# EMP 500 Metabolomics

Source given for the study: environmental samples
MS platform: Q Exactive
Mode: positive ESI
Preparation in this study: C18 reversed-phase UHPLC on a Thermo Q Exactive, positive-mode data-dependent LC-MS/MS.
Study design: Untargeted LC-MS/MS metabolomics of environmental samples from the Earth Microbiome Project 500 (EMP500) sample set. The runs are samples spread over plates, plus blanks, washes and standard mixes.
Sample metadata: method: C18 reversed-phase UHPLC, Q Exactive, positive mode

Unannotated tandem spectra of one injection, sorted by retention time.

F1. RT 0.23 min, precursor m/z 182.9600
[117.990, 1000], [136.001, 827], [119.988, 291], [137.998, 237], [118.991, 222], [113.964, 216], [137.002, 172], [149.008, 121], [161.029, 117], [142.035, 111], [99.980, 102], [131.974, 94], [140.003, 88], [141.006, 84]

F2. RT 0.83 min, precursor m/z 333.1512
[149.060, 1000], [333.152, 747], [150.063, 220], [105.034, 57]

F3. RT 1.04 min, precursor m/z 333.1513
[149.060, 1000], [333.152, 651], [150.063, 210], [105.033, 139]

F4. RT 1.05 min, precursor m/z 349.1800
[349.183, 1000], [256.894, 164], [274.904, 155], [292.913, 53], [80.897, 33]

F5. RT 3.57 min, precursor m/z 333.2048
[333.204, 1000], [269.190, 778], [135.080, 534], [241.195, 506], [287.200, 363], [315.195, 281], [195.117, 240], [149.060, 216], [107.085, 213], [251.179, 195], [209.132, 195], [153.127, 194], [97.065, 186], [109.101, 180]

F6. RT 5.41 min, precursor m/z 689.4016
[357.204, 1000], [321.182, 309], [331.151, 175], [341.209, 156], [337.176, 121], [310.189, 104], [358.208, 99], [313.140, 90], [339.192, 88], [355.186, 82], [373.199, 77], [338.184, 76], [305.152, 73], [379.186, 69]

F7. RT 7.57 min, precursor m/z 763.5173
[101.071, 1000], [59.061, 351], [60.045, 113]

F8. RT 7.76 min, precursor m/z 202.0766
[202.077, 1000], [161.070, 55], [185.107, 53], [144.102, 51], [186.102, 48], [162.042, 46], [128.144, 40], [162.115, 39]

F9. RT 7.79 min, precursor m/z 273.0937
[273.094, 1000], [230.140, 117], [231.123, 52], [232.070, 24], [162.997, 16], [231.144, 15], [90.977, 12], [101.937, 11], [64.978, 10], [75.089, 9], [155.032, 9]

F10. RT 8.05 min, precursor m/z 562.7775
[90.977, 1000], [158.964, 589], [226.952, 201]
